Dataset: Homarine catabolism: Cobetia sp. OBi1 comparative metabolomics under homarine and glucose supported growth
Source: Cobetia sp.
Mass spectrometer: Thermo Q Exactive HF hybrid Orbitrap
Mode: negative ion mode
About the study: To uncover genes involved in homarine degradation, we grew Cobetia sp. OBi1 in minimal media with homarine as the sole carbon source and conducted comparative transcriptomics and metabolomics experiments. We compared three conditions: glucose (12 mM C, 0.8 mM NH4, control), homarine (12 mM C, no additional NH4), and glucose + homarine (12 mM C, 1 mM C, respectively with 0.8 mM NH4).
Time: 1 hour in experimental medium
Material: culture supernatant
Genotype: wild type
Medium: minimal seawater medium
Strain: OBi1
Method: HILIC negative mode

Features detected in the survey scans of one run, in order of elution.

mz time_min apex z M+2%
120.019 11.71 1.6e5 - -
191.057 11.71 1.6e5 - -
174.067 11.71 1.5e5 - -
164.082 11.71 1.5e5 - -
123.019 11.71 1.5e5 - -
165.078 11.71 1.5e5 - -
201.078 11.71 1.5e5 - -
255.101 11.71 1.4e5 - -
68.024 11.71 1.4e5 - -
112.039 11.71 1.3e5 - -
158.072 11.71 1.3e5 - -
169.051 11.71 1.2e5 - -
179.057 11.71 1.2e5 - -
127.014 11.71 1.1e5 - -
101.035 11.71 1.0e5 - -
205.073 11.71 8.2e4 - -
116.034 11.71 6.9e4 - -
86.024 11.73 4.3e5 - -
133.040 11.74 2.0e5 - -
341.110 11.74 2.0e5 - -
89.013 11.74 1.8e5 - -
156.056 11.74 1.5e5 - -
211.074 11.74 1.4e5 - -
239.105 11.74 1.3e5 - -
196.063 11.74 1.3e5 - -
230.105 11.74 1.3e5 - -
142.040 11.74 1.1e5 - -
117.045 11.74 6.3e4 - -
228.070 11.76 2.3e5 - -
200.997 11.76 1.0e5 - -
141.001 11.77 3.4e5 - -
84.008 11.77 2.6e5 - -
119.061 11.77 1.2e5 - -
174.078 11.77 1.1e5 - -
135.035 11.77 8.2e4 - -
99.008 11.77 7.1e4 - -
65.997 11.79 4.2e5 - -
94.029 11.79 1.7e5 - -
96.008 11.79 1.5e5 - -
162.078 11.79 1.3e5 - -
152.035 11.79 9.3e4 - -
138.030 11.79 8.5e4 - -
199.062 11.79 7.4e4 - -
172.007 11.82 1.3e5 - -
199.018 11.84 1.2e5 - -
71.013 11.84 1.2e5 - -
227.202 11.84 6.0e4 - -
87.008 11.85 2.1e5 - -
228.982 11.85 1.5e5 - -
61.027 11.85 1.0e5 - -
129.055 11.85 9.4e4 - -
173.011 11.85 6.9e4 - -
413.054 11.85 6.5e4 - -
61.017 11.87 1.5e5 - -
249.970 11.87 9.5e4 - -
61.036 11.87 9.4e4 - -
192.998 11.89 1.4e5 - -
339.201 11.89 8.2e4 - -
215.083 11.89 5.4e4 - -
117.018 11.90 4.2e5 - -
147.029 11.90 3.0e5 - -
293.177 11.90 1.0e5 - -
144.975 11.90 5.6e4 - -
157.011 11.92 1.6e5 - -
124.044 11.92 6.6e4 - -
88.039 11.92 6.2e4 - -
120.037 11.94 1.5e5 - -
102.027 11.94 1.5e5 - -
170.009 11.94 1.5e5 - -
77.054 11.95 3.6e5 - -
166.957 11.95 8.1e4 - -
135.035 11.98 7.3e4 - -
286.913 12.00 7.8e4 - -
406.903 12.01 1.0e5 - -
76.987 12.01 9.3e4 - -
96.969 12.04 1.1e5 - -
222.915 12.04 1.0e5 - -
183.067 12.08 1.3e5 - -
298.914 12.08 9.4e4 - -
135.067 12.08 7.9e4 - -
203.094 12.08 6.9e4 - -
139.975 12.08 6.2e4 - -
224.039 12.08 6.0e4 - -
90.009 12.09 2.5e5 - -
202.073 12.09 1.5e5 - -
61.017 12.09 1.2e5 - -
108.039 12.09 1.0e5 - -
191.094 12.09 9.7e4 - -
196.063 12.09 9.0e4 - -
205.073 12.09 5.8e4 - -
131.036 12.11 4.7e5 - -
130.040 12.11 4.1e5 - -
118.040 12.11 3.9e5 - -
157.051 12.11 3.8e5 - -
107.024 12.11 2.9e5 - -
147.067 12.11 2.5e5 - -
162.067 12.11 2.3e5 - -
172.062 12.11 1.7e5 - -
336.899 12.11 1.5e5 - -
123.019 12.11 1.2e5 - -
174.067 12.11 1.2e5 - -
146.035 12.11 1.1e5 - -
194.997 12.11 9.8e4 - -
176.083 12.11 6.4e4 - -
95.024 12.13 4.3e5 - -
66.009 12.13 4.1e5 - -
123.055 12.13 4.1e5 - -
134.035 12.13 4.0e5 - -
159.067 12.13 3.4e5 - -
111.055 12.13 3.2e5 - -
189.078 12.13 2.5e5 - -
175.062 12.13 2.3e5 - -
93.008 12.13 1.8e5 - -
173.046 12.13 1.4e5 - -
165.078 12.13 1.3e5 - -
200.094 12.13 1.2e5 - -
225.090 12.13 1.2e5 - -
139.051 12.13 1.1e5 - -
164.046 12.13 1.1e5 - -
140.046 12.13 1.0e5 - -
120.019 12.13 9.8e4 - -
160.062 12.13 9.7e4 - -
166.062 12.13 9.3e4 - -
150.030 12.13 8.6e4 - -
358.881 12.13 8.6e4 - -
276.933 12.13 6.4e4 - -
412.059 12.13 6.2e4 - -
164.082 12.14 7.3e4 - -
101.035 12.14 6.9e4 - -
228.932 12.14 6.6e4 - -
117.091 12.14 6.2e4 - -
123.953 12.14 6.1e4 - -
99.008 12.16 7.0e4 - -
335.048 12.16 6.3e4 - -
110.024 12.16 6.2e4 - -
191.019 12.17 1.5e5 - -
185.010 12.19 6.5e4 - -
188.939 12.20 6.6e4 - -
143.071 12.20 5.6e4 - -
123.008 12.20 5.5e4 - -
161.009 12.22 1.4e5 - -
227.139 12.22 1.1e5 - -
272.884 12.24 8.3e4 - -
198.023 12.24 6.3e4 - -
320.897 12.24 5.1e4 - -
61.004 12.25 6.2e4 - -
139.937 12.25 5.0e4 - -
245.013 12.27 6.0e4 - -
61.036 12.30 8.9e4 - -
200.094 12.30 7.3e4 - -
225.089 12.33 1.0e5 - -
133.051 12.35 4.4e5 - -
122.035 12.35 3.6e5 - -
90.009 12.35 3.4e5 - -
61.998 12.35 2.2e5 - -
202.073 12.35 2.0e5 - -
89.013 12.35 1.4e5 - -
123.019 12.35 9.9e4 - -
374.129 12.35 9.1e4 - -
160.062 12.35 7.6e4 - -
159.030 12.35 7.2e4 - -
61.037 12.36 5.1e4 - -
103.003 12.38 3.8e5 - -
591.249 12.38 3.4e5 - -
355.154 12.39 1.3e5 - -
224.038 12.39 5.6e4 - -
481.097 12.39 5.5e4 - -
165.019 12.41 4.1e5 - -
707.308 12.41 8.0e4 - -
158.016 12.41 7.0e4 - -
341.109 12.41 5.0e4 - -
416.146 12.42 4.4e5 - -
185.010 12.42 7.6e4 - -
61.115 12.44 2.4e5 - -
130.040 12.46 4.8e5 - -
157.051 12.46 4.6e5 - -
122.035 12.46 4.4e5 - -
66.009 12.46 3.9e5 - -
133.051 12.46 3.8e5 - -
171.067 12.46 3.8e5 - -
150.067 12.46 3.7e5 - -
175.062 12.46 3.7e5 - -
186.078 12.46 3.7e5 - -
111.055 12.46 3.2e5 - -
124.051 12.46 3.1e5 - -
107.024 12.46 2.9e5 - -
108.019 12.46 2.8e5 - -
138.067 12.46 2.7e5 - -
121.040 12.46 2.5e5 - -
149.046 12.46 2.5e5 - -
189.078 12.46 2.5e5 - -
147.067 12.46 2.2e5 - -
93.008 12.46 2.1e5 - -
187.062 12.46 2.1e5 - -
172.062 12.46 2.1e5 - -
173.083 12.46 1.9e5 - -
125.035 12.46 1.9e5 - -
152.046 12.46 1.7e5 - -
190.073 12.46 1.7e5 - -
161.046 12.46 1.6e5 - -
